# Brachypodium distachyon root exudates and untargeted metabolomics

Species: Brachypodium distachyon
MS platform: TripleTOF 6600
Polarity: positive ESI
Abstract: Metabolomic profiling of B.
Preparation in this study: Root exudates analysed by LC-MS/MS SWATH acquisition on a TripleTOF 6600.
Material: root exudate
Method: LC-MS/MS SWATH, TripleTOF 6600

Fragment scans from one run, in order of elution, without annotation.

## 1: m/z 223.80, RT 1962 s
61.011/3
62.018/4
69.977/3
79.019/10
84.957/2
87.981/7
100.073/5
100.988/7
101.994/3
103.005/100
104.007/12
105.002/14
118.922/2
127.965/3
128.944/5
130.959/4
132.965/23
133.965/2
134.956/7
135.949/3
142.988/7
146.993/55
147.989/42
148.989/14
174.004/3
174.947/3
196.058/8

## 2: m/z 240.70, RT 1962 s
57.070/3
58.065/100
59.068/3
67.053/4
79.020/2
79.054/6
81.069/25
84.080/8
84.959/15
85.971/4
95.085/4
100.074/3
121.101/2
123.116/28
130.955/3
140.141/8
148.961/33
149.961/5
150.958/5
152.894/3
162.971/8
163.984/36
164.982/6
165.981/4
167.918/4
168.914/3
174.004/9
174.948/3
196.060/19
218.030/33
219.030/2

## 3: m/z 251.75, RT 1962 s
79.020/6
81.069/8
92.902/5
100.074/19
104.929/7
114.090/8
119.915/45
120.923/16
121.911/16
122.918/7
123.114/8
130.954/8
134.945/60
136.934/16
152.036/7
152.894/7
153.891/27
155.891/34
157.887/16
159.882/5
159.989/5
167.917/8
168.913/41
169.915/6
170.915/94
172.910/59
174.004/37
174.907/17
175.007/8
189.980/8
196.061/100
197.064/8
218.029/91
219.030/19
220.029/16
234.007/67

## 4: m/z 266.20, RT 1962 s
61.010/9
62.017/8
79.020/38
100.074/18
101.949/16
101.996/8
102.913/14
104.928/21
106.924/10
117.020/33
118.923/28
118.943/10
133.947/37
134.939/100
135.946/29
136.936/44
136.952/48
137.942/12
138.933/7
138.949/19
151.942/11
163.950/8
165.955/11
179.961/8
180.979/26
181.953/8
182.940/18
184.936/8
195.945/15
196.062/84
196.975/13
218.029/12
234.007/7
249.976/20
251.979/39
253.973/17

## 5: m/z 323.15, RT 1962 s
81.070/6
100.074/8
101.948/3
114.090/6
115.037/3
123.114/17
134.938/8
148.960/3
152.943/12
154.940/4
155.029/15
162.971/8
163.984/15
170.914/19
172.910/15
174.906/3
179.961/11
189.041/4
196.062/100
197.064/8
198.059/5
218.030/28
219.030/5
220.026/5
221.932/4
230.926/5
234.007/40
235.008/3
241.995/4
249.978/22
251.979/75
252.980/5
253.975/33
255.970/5
277.137/19
296.041/4

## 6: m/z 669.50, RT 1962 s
196.062/100
197.064/7
198.058/4
218.038/22
234.014/28
249.978/4
251.980/13
253.975/5
296.043/5
324.137/3
340.110/5
385.272/4
391.116/13
402.098/8
403.100/4
410.087/5
413.084/40
414.085/10
415.080/10
415.297/3
429.063/24
430.064/4
445.029/10
447.032/24
448.035/4
449.029/11
451.035/4
459.322/6
475.295/5
481.392/5
495.226/4
503.340/4
511.201/5
519.322/4
608.137/7
624.112/8

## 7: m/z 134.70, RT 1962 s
50.972/36
55.934/5
56.965/6
57.934/21
58.988/100
59.929/6
59.984/3
61.010/10
62.018/7
62.990/94
63.995/4
64.985/8
72.936/18
73.974/11
74.936/6
74.978/35
75.979/10
78.012/12
81.989/21
82.991/57
84.958/11
85.960/9
86.956/8
86.970/4
87.973/5
88.972/5
90.004/6
91.004/7
101.996/9
102.968/10
102.996/7
103.970/5
103.994/7
104.967/8
116.907/5
120.923/4

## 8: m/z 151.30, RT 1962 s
55.934/14
56.049/5
57.934/100
59.930/57
61.010/13
61.927/19
62.018/8
62.989/33
63.926/5
64.984/5
71.927/9
72.936/57
73.929/4
74.937/20
76.932/6
78.012/12
79.021/4
84.956/5
87.904/10
102.928/7
102.969/4
105.898/5
116.907/12
118.909/9
119.917/16
120.900/5
120.923/19
121.910/7
122.918/13
123.907/5
124.914/9
130.950/8
135.028/7
135.947/14
137.942/14
139.937/15

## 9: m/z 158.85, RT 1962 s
55.956/2
56.049/4
56.964/9
57.934/35
58.065/9
59.930/17
61.010/22
61.927/4
62.018/8
62.990/13
63.997/65
70.065/3
76.932/4
78.012/5
79.020/100
80.023/3
81.015/4
100.074/6
102.912/6
105.900/4
118.905/3
119.916/27
120.902/2
120.923/21
121.909/5
122.917/4
124.006/3
135.946/19
137.940/5
146.937/3
148.931/3

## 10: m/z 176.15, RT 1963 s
55.934/7
56.940/6
57.934/22
58.987/7
59.930/8
61.012/4
63.997/4
70.064/14
72.937/7
79.020/20
85.964/4
91.054/3
94.062/2
94.897/3
97.993/3
98.971/3
100.911/3
101.002/100
101.921/6
101.996/8
102.927/6
102.998/4
103.943/2
104.928/2
117.020/3
119.916/7
120.924/8
121.912/4
122.918/5
123.065/6
128.942/3
130.951/3
132.938/4
134.953/32
135.946/10
163.951/4

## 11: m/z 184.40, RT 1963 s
56.049/6
57.934/8
59.929/5
61.009/4
62.989/3
63.997/4
70.063/4
79.020/25
82.065/3
84.958/9
85.963/3
91.053/4
100.073/4
100.989/10
101.996/4
102.913/14
102.969/14
102.992/3
103.941/6
104.908/6
104.929/9
106.923/4
108.028/13
119.000/16
123.066/3
130.950/25
134.938/5
135.946/7
137.940/3
144.966/4
145.973/4
174.005/100
175.004/12
176.004/5
179.002/4
181.953/7

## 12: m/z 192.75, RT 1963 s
56.049/11
56.964/6
57.057/4
61.010/7
62.020/2
70.065/23
71.071/2
72.080/3
72.936/6
79.020/10
84.079/3
86.058/5
87.067/6
100.075/100
100.913/7
100.989/3
101.077/3
108.009/6
114.090/27
118.923/11
119.917/11
120.924/3
130.953/3
131.951/2
132.945/2
133.947/2
134.025/3
134.974/3
146.939/4
152.036/16
174.003/11
175.005/11
176.003/14
179.001/2
189.983/34
